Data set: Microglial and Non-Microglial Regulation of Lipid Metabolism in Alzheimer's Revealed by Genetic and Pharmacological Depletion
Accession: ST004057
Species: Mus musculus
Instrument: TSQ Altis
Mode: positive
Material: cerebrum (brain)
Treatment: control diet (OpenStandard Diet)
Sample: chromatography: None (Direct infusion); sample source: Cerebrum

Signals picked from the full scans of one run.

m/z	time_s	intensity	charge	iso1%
847.6	379	5.8e5	-	-
882.6	379	4.2e5	-	-
866.2	379	3.5e5	-	-
748.9	380	6.8e5	-	-
974.1	380	2.9e5	-	-
869.2	382	3.5e5	-	-
705.1	382	6.2e5	-	-
728.1	382	4.8e5	-	-
874.9	383	3.7e5	-	-
936.6	383	3.0e5	-	-
852.7	384	1.5e6	1	80
854.7	384	1.2e6	-	-
855.8	384	1.2e6	1	72
851.6	384	1.1e6	-	-
716.8	384	6.0e5	-	-
859.1	384	5.7e5	-	-
633.8	384	5.7e5	-	-
706.8	384	5.0e5	-	-
942.0	384	3.3e5	-	-
950.0	384	3.2e5	-	-
980.3	384	3.2e5	-	-
975.5	384	2.9e5	-	-
958.2	384	2.9e5	-	-
998.0	385	3.9e5	-	-
988.1	385	2.9e5	-	-
966.6	385	2.7e5	-	-
883.2	386	3.5e5	-	-
939.0	386	3.3e5	-	-
982.0	386	3.2e5	-	-
934.9	386	2.9e5	-	-
778.5	386	8.3e5	-	-
721.0	386	5.4e5	-	-
991.7	386	3.2e5	-	-
990.4	386	2.8e5	-	-
663.6	387	7.7e5	-	-
709.1	387	6.2e5	-	-
846.7	387	5.8e5	1	57
857.3	387	5.6e5	-	-
710.8	387	5.1e5	-	-
899.8	387	4.9e5	-	-
874.5	387	4.7e5	-	-
883.7	387	4.7e5	-	-
897.4	387	4.2e5	1	87
864.2	387	4.2e5	-	-
907.9	387	4.1e5	-	-
908.5	387	4.1e5	-	-
904.1	387	3.7e5	-	-
922.0	387	3.6e5	-	-
929.2	387	2.9e5	-	-
869.8	388	1.4e6	-	-
868.8	388	1.0e6	-	-
871.6	388	9.2e5	-	-
714.4	388	8.4e5	-	-
747.9	388	6.4e5	-	-
843.3	388	5.4e5	-	-
921.6	388	4.2e5	1	90
933.7	388	3.9e5	1	92
924.5	388	3.9e5	-	-
931.5	388	3.7e5	-	-
969.2	388	3.5e5	-	-
941.2	388	3.5e5	-	-
891.0	388	3.5e5	-	-
938.3	388	3.4e5	-	-
650.6	389	6.6e5	-	-
719.2	389	6.5e5	-	-
848.9	389	5.7e5	-	-
852.3	389	5.7e5	-	-
720.2	389	5.4e5	-	-
995.9	389	3.7e5	-	-
945.3	389	3.3e5	-	-
881.1	389	3.1e5	-	-
745.2	390	7.9e5	-	-
903.6	390	5.3e5	-	-
830.3	390	4.9e5	-	-
917.6	390	4.8e5	-	-
955.7	390	4.3e5	1	75
881.6	390	4.3e5	-	-
906.4	390	4.0e5	-	-
989.7	390	4.0e5	-	-
951.7	390	3.9e5	-	-
993.5	390	3.9e5	1	100
948.6	390	3.7e5	-	-
964.6	390	3.3e5	-	-
871.0	390	4.7e5	-	-
887.2	390	4.6e5	-	-
984.9	390	4.0e5	-	-
993.9	390	3.9e5	-	-
930.1	390	3.5e5	-	-
955.2	390	3.4e5	-	-
970.7	390	3.3e5	-	-
940.2	390	3.2e5	-	-
976.1	390	3.1e5	-	-
747.0	391	7.3e5	-	-
882.1	391	3.6e5	-	-
961.2	391	2.9e5	-	-
872.6	392	4.7e5	-	-
936.6	392	3.5e5	-	-
964.1	392	3.1e5	-	-
878.0	392	2.8e5	-	-
787.6	393	2.9e6	-	-
